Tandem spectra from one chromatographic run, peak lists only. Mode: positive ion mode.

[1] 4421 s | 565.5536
strong (>30%): 169.1592 253.2192 281.2540 291.2901 309.2508
medium (5-30%): 113.1507 123.1004 127.0846 137.1277 141.0894 151.1348 155.1060 183.1355 197.1681 211.2001 225.1805 239.2510 263.3101 297.2659 325.2974 341.2904 547.5861

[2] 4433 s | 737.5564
strong (>30%): 184.0698 263.2725 475.3420 663.5896 719.6403
medium (5-30%): 185.9043 319.2921 377.7466 379.4114 425.4628 455.3047 519.2664 551.9156 583.6638 601.4166 613.6554 677.5611 691.8006 701.6782 702.6714 720.6365 729.4326

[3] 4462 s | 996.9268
strong (>30%): 649.7455 979.9847
medium (5-30%): 611.7192 911.9504 979.0162
weak (<5%): 600.7039 625.7006 650.6237 695.7451 697.6031 723.8425 737.9057 833.2617 881.4341 961.1891

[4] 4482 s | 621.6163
strong (>30%): 155.1272 169.1601 183.1906 211.2042 225.1972 239.1746 309.3163 347.3370 365.3815
medium (5-30%): 113.1040 127.1570 141.1530 197.1850 253.1862 257.1937 267.2533 281.2749 297.2760 375.3944 565.4597 603.5042 604.5179

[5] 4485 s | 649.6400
strong (>30%): 374.3860 391.4223 392.4006 393.3928
medium (5-30%): 155.1612 183.2031 197.0755 225.1609 239.2032 240.3019 247.2438 253.2331 266.2525 297.3570 348.4292 364.4182 373.4119 375.3867 593.4985 631.7448 632.7416
weak (<5%): 211.2175

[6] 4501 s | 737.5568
strong (>30%): 184.0592 263.2614 475.4208 663.4935 719.6737 720.4583
medium (5-30%): 183.1414 185.0547 245.2280 295.3011 361.3477 425.5121 455.2831 457.2661 473.3465 519.3826 591.6990 601.4709 602.5020 611.5295 613.5158 677.5674

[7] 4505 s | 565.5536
strong (>30%): 169.2088 291.2682 309.2822
medium (5-30%): 127.0788 141.1105 151.1763 183.1653 211.1677 239.2940 258.2021 281.3132 297.3411 299.2015 313.3711 325.3867 341.3664 547.5568 548.4720
weak (<5%): 259.2336 263.3240 311.2080 523.9651

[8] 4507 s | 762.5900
strong (>30%): 184.0253
medium (5-30%): 185.0255 185.9757 378.3221 577.6146
weak (<5%): 621.6725 744.8143

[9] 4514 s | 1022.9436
strong (>30%): 677.7518 1005.9227
medium (5-30%): 371.3313 475.5400 509.8069 556.3788 625.6356 626.6517 627.5898 637.6174 653.7594 663.8072 665.5390 678.8321 684.3459 721.8221 737.7511 738.8041 740.7961 758.6639 980.7003 1005.0510

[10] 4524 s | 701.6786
strong (>30%): 373.3566 391.3951 401.4231 419.4397
medium (5-30%): 151.1288 179.1564 184.0241 207.1193 233.1894 261.2989 265.3143 275.2452 289.3520 303.3042 364.3516 365.3610 683.5990 684.5950
weak (<5%): 191.1246 219.2339 335.4170 665.9037

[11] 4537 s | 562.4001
strong (>30%): 502.2159 544.4112
medium (5-30%): 185.1802 241.2314 252.1790 255.1795 281.1918 295.6926 308.2744 317.1472 325.3241 401.0425 415.3468 443.3959 457.3542 463.3800 503.2959 504.0756 517.5057 526.5251 532.3269 545.3876

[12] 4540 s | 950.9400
strong (>30%): 551.5420 677.7531
medium (5-30%): 565.6270 603.6578 605.6414 641.7375 649.8229 663.6994 668.7185 691.7964 695.7534 933.6788
weak (<5%): 627.5952 633.6443 643.7971 647.7335 665.7957 669.8629 674.0043 831.6317 841.3466 891.8666

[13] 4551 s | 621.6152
strong (>30%): 239.2225 297.3034 309.3418 347.3781 365.4104
medium (5-30%): 127.1464 137.1235 155.1981 169.1103 183.1404 197.2257 211.1681 225.2495 253.2008 257.2884 348.3266 577.4357 603.6146 604.4713
weak (<5%): 267.3229 295.2826 375.4638

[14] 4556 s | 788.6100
strong (>30%): 184.0409
medium (5-30%): 185.0321 603.5703 729.5232
weak (<5%): 524.4540 647.6874 745.5764 770.6461 771.7205

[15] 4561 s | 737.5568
strong (>30%): 263.2780 601.4861 663.6270
medium (5-30%): 155.0618 184.0263 185.1621 186.0926 195.1630 319.2227 379.2629 467.3951 497.5170 583.8182 604.5335 613.4822 625.6918 677.6053 688.1984 691.6240 719.2747 719.8853 720.6379

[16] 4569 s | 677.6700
strong (>30%): 375.4518 393.4239 617.4401 621.5461 659.6858 660.5612 661.5850
medium (5-30%): 155.1057 180.0693 184.1108 239.2397 253.1753 267.2759 276.2869 324.3243 325.3772 363.4410 373.4252 391.3831 394.4155 437.6652 622.7106

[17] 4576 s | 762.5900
strong (>30%): 184.0306
medium (5-30%): 185.0596 186.0558 577.6388 762.5867
weak (<5%): 378.2903 621.5664 719.5732 745.6364

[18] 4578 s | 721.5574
strong (>30%): 184.0285 185.0393 595.4404 606.5235 704.4865
medium (5-30%): 465.2843 469.2758 580.5392 596.5244 597.5827 661.5917 665.8138 703.8025
weak (<5%): 341.1851 342.3747 443.3967 551.6014 575.5684 579.4629 607.2119 687.8392 690.7828

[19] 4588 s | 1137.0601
strong (>30%): 862.8414 863.8220
medium (5-30%): 834.8170 835.7943 861.8856
weak (<5%): 833.7714

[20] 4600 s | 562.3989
strong (>30%): 279.2885 544.5828 545.4314
medium (5-30%): 221.1325 262.2704 280.3072 292.1288 329.2094 340.1301 366.4208 445.5087 456.3818 460.5205 465.1572 475.2265 487.3517 492.5306 501.8758 502.5230 518.3224 543.7800 546.2057

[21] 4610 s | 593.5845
strong (>30%): 281.3528 309.3163 575.5109 584.9177 585.5530
medium (5-30%): 127.1603 155.1338 197.2492 225.2617 239.2395 265.1258 291.3253 325.2729 337.4141 459.3249 467.4886 508.7863 535.2798 537.4384 566.1913 572.3469 576.4753

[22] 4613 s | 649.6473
strong (>30%): 197.2109 239.1751 281.2374 297.3289 337.3763 375.4037 393.4013 631.5797 649.6529
medium (5-30%): 127.0415 141.1103 155.1612 169.1818 183.1975 184.0868 211.2610 257.2983 267.2713 282.3489 295.3510 619.5469 632.5306

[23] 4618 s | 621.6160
strong (>30%): 141.1321 155.1513 169.0852 183.1611 197.1387 211.1138 253.2923 281.2362 309.3036 325.3383 337.4181 365.3805 565.4052 603.5745 604.5538
medium (5-30%): 239.2675 267.1685 295.3452 351.2356 353.4032 566.4647 600.5736

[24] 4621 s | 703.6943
strong (>30%): 184.0438
medium (5-30%): 340.3774 364.2503 365.3124 685.6983
weak (<5%): 155.1961 339.3484 373.4266 401.4646 605.5958

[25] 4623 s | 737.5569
strong (>30%): 263.2675 601.6830 663.5486 719.6782
medium (5-30%): 184.1520 185.1075 186.1453 245.2797 270.1769 371.4130 376.2755 401.1556 462.3326 475.3691 480.2528 517.1881 519.2943 605.4268 608.5328 613.6463 625.6911 720.5303

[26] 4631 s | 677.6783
strong (>30%): 184.0917 267.3327 337.3196 369.4061 375.3886 393.4016 617.5184 621.6210 659.6530 660.5853
medium (5-30%): 225.2290 239.1841 281.1888 342.0075 351.2290 370.2049 420.4622 421.9669 507.5158 521.6069 635.1851 661.6116

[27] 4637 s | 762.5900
strong (>30%): 184.0136
medium (5-30%): 185.0225 186.0410 577.6482 621.5714
weak (<5%): 378.3117 385.4675 744.5136 745.6629

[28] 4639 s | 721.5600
strong (>30%): 184.0259 595.3996 704.5759
medium (5-30%): 184.9831 469.2993 596.4673 597.5803 606.5720 623.6854 661.5656 703.7023
weak (<5%): 185.9200 239.2517 373.3327 393.2510 463.4792 465.4477 592.1358 605.6241 709.6079

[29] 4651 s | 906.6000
strong (>30%): 605.5428 607.6653 821.5914 889.8300
medium (5-30%): 235.0979 283.2030 385.2732 577.6473 578.3998 579.6854 604.6261 606.5439 622.2335 627.6110 632.6457 633.7343 646.5898 710.6820 770.5106 775.5530 832.8777 847.7208

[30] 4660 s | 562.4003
strong (>30%): 544.5185 545.4688
medium (5-30%): 221.1755 256.3050 279.1160 280.3079 293.2180 309.3588 366.2669 372.4325 373.0432 394.1756 457.5161 475.3921 503.8145 510.6540 515.3329 526.5982 527.6036 533.0009 546.4172 547.4326

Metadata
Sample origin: Homo sapiens
Acquired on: LTQ Orbitrap Velos
Preparation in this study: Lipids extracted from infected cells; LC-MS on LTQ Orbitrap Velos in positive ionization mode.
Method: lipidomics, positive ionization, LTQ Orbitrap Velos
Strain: 2B4
Treatment: mock infection
Material: cells
Dose: MOI 5
Time: 60 h post-infection
Project: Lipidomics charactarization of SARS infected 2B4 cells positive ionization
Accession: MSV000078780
